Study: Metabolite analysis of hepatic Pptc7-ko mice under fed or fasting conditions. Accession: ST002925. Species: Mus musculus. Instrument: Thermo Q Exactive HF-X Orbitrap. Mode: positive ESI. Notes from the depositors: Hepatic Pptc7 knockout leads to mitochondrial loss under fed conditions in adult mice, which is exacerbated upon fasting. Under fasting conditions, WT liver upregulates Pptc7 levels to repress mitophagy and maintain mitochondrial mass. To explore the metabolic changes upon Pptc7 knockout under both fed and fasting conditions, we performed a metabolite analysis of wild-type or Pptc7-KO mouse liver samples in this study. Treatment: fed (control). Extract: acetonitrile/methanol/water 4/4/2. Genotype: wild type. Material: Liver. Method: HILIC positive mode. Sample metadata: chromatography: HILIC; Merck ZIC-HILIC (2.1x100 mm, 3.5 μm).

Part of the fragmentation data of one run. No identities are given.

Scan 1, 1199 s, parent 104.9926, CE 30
BEGIN PEAKS
94.093	66
79.055	100
61.085	97
END PEAKS

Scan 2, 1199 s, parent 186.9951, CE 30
BEGIN PEAKS
104.993	100
END PEAKS

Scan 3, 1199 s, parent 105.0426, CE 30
BEGIN PEAKS
103.055	54
95.049	44
79.055	100
77.014	52
70.994	39
61.085	54
60.081	92
59.069	59
END PEAKS

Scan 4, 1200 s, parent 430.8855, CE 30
BEGIN PEAKS
430.885	100
412.875	30
300.064	6
296.052	8
242.001	7
149.874	6
82.918	6
75.998	6
70.948	6
69.030	7
END PEAKS

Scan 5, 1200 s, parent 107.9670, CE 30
BEGIN PEAKS
98.851	30
93.058	28
81.045	100
80.050	97
END PEAKS

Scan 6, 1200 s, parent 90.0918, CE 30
BEGIN PEAKS
90.092	54
72.081	100
72.045	1
70.066	7
57.058	2
55.055	2
END PEAKS

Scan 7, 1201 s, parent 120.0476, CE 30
BEGIN PEAKS
120.048	100
102.037	3
100.022	1
96.996	6
96.012	24
78.985	1
78.001	1
END PEAKS

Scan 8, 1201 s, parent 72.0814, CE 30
BEGIN PEAKS
72.081	100
70.066	1
57.058	8
56.050	1
55.055	21
53.039	1
END PEAKS

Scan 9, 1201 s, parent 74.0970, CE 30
BEGIN PEAKS
74.097	100
57.045	1
57.034	3
56.050	6
END PEAKS

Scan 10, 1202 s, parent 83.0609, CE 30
BEGIN PEAKS
83.061	100
56.050	4
55.055	1
END PEAKS

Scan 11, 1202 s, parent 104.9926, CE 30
BEGIN PEAKS
94.883	58
86.977	56
79.055	72
61.085	100
END PEAKS

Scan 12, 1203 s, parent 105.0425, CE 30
BEGIN PEAKS
79.055	52
61.085	100
60.081	66
59.069	40
57.030	42
END PEAKS

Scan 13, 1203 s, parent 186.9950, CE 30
BEGIN PEAKS
104.993	100
END PEAKS

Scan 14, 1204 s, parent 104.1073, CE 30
BEGIN PEAKS
104.107	100
60.081	21
58.066	10
END PEAKS

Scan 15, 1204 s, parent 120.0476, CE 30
BEGIN PEAKS
120.048	100
102.037	3
100.022	2
96.995	5
96.011	24
78.985	1
78.001	2
END PEAKS

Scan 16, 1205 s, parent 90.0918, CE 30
BEGIN PEAKS
90.092	57
72.081	100
72.045	2
70.066	7
57.058	2
55.055	1
END PEAKS

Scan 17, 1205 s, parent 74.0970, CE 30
BEGIN PEAKS
74.097	100
57.045	1
57.034	3
56.050	6
END PEAKS

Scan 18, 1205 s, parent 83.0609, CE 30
BEGIN PEAKS
83.061	100
56.050	4
55.055	1
END PEAKS

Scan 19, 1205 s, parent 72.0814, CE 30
BEGIN PEAKS
72.081	100
70.066	2
57.058	7
56.050	1
55.055	22
53.039	1
END PEAKS

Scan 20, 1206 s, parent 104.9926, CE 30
BEGIN PEAKS
103.055	84
79.054	93
61.086	74
61.085	100
56.053	74
END PEAKS

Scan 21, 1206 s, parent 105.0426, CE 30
BEGIN PEAKS
103.054	51
61.085	100
59.069	95
END PEAKS

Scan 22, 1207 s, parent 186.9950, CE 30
BEGIN PEAKS
104.993	100
END PEAKS

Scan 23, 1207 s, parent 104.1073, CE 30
BEGIN PEAKS
104.107	100
86.060	1
60.081	23
58.066	8
END PEAKS

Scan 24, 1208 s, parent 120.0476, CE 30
BEGIN PEAKS
120.048	100
102.037	3
100.022	1
96.995	6
96.011	26
78.985	1
78.001	2
END PEAKS

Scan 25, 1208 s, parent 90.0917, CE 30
BEGIN PEAKS
90.092	55
72.081	100
70.066	7
57.058	1
55.055	1
END PEAKS

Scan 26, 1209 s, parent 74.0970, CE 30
BEGIN PEAKS
74.097	100
57.045	2
57.034	3
56.050	6
END PEAKS

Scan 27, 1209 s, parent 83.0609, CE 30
BEGIN PEAKS
83.061	100
56.050	4
55.055	1
END PEAKS

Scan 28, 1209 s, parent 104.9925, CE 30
BEGIN PEAKS
102.933	47
79.054	54
69.932	52
61.085	100
60.081	60
END PEAKS

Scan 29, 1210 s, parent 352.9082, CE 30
BEGIN PEAKS
352.909	100
293.322	15
281.237	14
271.245	28
211.250	15
192.776	13
185.959	16
170.902	12
104.992	16
101.063	13
END PEAKS

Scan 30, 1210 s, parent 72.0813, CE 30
BEGIN PEAKS
72.081	100
70.066	1
57.058	7
56.050	1
55.055	21
53.039	1
END PEAKS

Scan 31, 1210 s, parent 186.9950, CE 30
BEGIN PEAKS
104.993	100
END PEAKS

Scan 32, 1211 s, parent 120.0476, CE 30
BEGIN PEAKS
120.048	100
102.037	3
100.022	1
96.996	6
96.012	26
78.985	1
78.001	2
END PEAKS

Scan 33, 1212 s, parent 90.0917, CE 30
BEGIN PEAKS
90.092	56
72.081	100
72.045	1
70.066	8
57.058	2
55.055	2
END PEAKS

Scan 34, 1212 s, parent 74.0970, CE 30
BEGIN PEAKS
74.097	100
57.045	1
57.034	3
56.050	6
END PEAKS

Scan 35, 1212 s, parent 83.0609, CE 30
BEGIN PEAKS
83.061	100
56.050	4
55.055	1
END PEAKS

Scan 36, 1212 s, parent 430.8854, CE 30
BEGIN PEAKS
430.885	100
412.875	30
368.035	8
343.043	7
334.400	9
244.160	9
169.812	8
164.035	7
162.941	6
62.938	6
END PEAKS

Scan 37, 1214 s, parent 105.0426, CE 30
BEGIN PEAKS
103.055	79
85.890	76
61.085	100
59.069	71
END PEAKS

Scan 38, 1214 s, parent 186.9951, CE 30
BEGIN PEAKS
104.993	100
END PEAKS

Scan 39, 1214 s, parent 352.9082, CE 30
BEGIN PEAKS
352.908	100
298.408	8
271.246	20
186.621	8
138.184	8
100.379	8
95.702	9
82.156	8
77.132	8
50.884	8
END PEAKS

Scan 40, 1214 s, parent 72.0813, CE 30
BEGIN PEAKS
72.081	100
70.066	1
57.058	8
56.050	1
55.055	23
53.039	1
END PEAKS

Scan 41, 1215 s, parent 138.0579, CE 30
BEGIN PEAKS
138.055	4
121.101	1
120.048	100
120.011	4
115.006	2
96.996	31
96.012	6
78.985	9
END PEAKS

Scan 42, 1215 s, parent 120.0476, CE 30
BEGIN PEAKS
120.048	100
102.037	3
100.022	1
96.996	6
96.012	25
78.985	1
78.001	2
END PEAKS

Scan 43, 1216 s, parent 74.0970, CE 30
BEGIN PEAKS
74.097	100
57.045	2
57.034	3
56.050	6
END PEAKS

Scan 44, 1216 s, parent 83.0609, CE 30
BEGIN PEAKS
83.061	100
56.050	4
55.055	1
END PEAKS

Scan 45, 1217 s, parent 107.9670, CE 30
BEGIN PEAKS
81.045	81
80.050	100
53.039	39
END PEAKS

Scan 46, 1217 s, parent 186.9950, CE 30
BEGIN PEAKS
104.993	100
END PEAKS

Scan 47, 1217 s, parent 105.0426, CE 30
BEGIN PEAKS
61.085	100
59.301	41
56.301	49
52.633	41
END PEAKS

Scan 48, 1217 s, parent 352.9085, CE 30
BEGIN PEAKS
352.908	100
303.911	9
271.246	24
159.009	9
151.860	8
149.134	9
65.974	9
END PEAKS

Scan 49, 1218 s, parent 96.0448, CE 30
BEGIN PEAKS
96.045	100
81.058	1
69.045	1
68.050	2
END PEAKS

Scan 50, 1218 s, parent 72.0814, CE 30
BEGIN PEAKS
72.081	100
70.066	2
57.058	6
56.050	2
55.055	23
53.039	1
END PEAKS

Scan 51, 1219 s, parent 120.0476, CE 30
BEGIN PEAKS
120.048	100
115.006	1
102.037	3
100.022	1
96.995	5
96.012	26
78.985	2
78.001	2
END PEAKS

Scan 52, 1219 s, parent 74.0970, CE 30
BEGIN PEAKS
74.097	100
57.045	2
57.034	3
56.050	6
END PEAKS

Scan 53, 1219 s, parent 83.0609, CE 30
BEGIN PEAKS
83.061	100
56.050	4
55.055	1
END PEAKS

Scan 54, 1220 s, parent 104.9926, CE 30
BEGIN PEAKS
61.085	100
59.069	65
END PEAKS

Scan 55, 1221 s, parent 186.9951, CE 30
BEGIN PEAKS
104.993	100
END PEAKS

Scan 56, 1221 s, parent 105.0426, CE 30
BEGIN PEAKS
103.054	63
79.055	77
61.085	100
60.081	95
END PEAKS

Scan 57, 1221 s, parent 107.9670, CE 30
BEGIN PEAKS
81.045	100
80.050	76
END PEAKS

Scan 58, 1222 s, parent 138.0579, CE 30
BEGIN PEAKS
138.055	5
121.101	2
120.048	100
120.011	4
115.006	1
96.996	34
96.011	6
78.985	10
END PEAKS

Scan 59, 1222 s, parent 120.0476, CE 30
BEGIN PEAKS
120.048	100
102.037	3
100.022	1
96.995	6
96.012	27
78.985	1
78.001	2
END PEAKS

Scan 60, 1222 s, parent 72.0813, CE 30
BEGIN PEAKS
72.081	100
70.066	1
57.058	7
56.050	1
55.055	21
END PEAKS
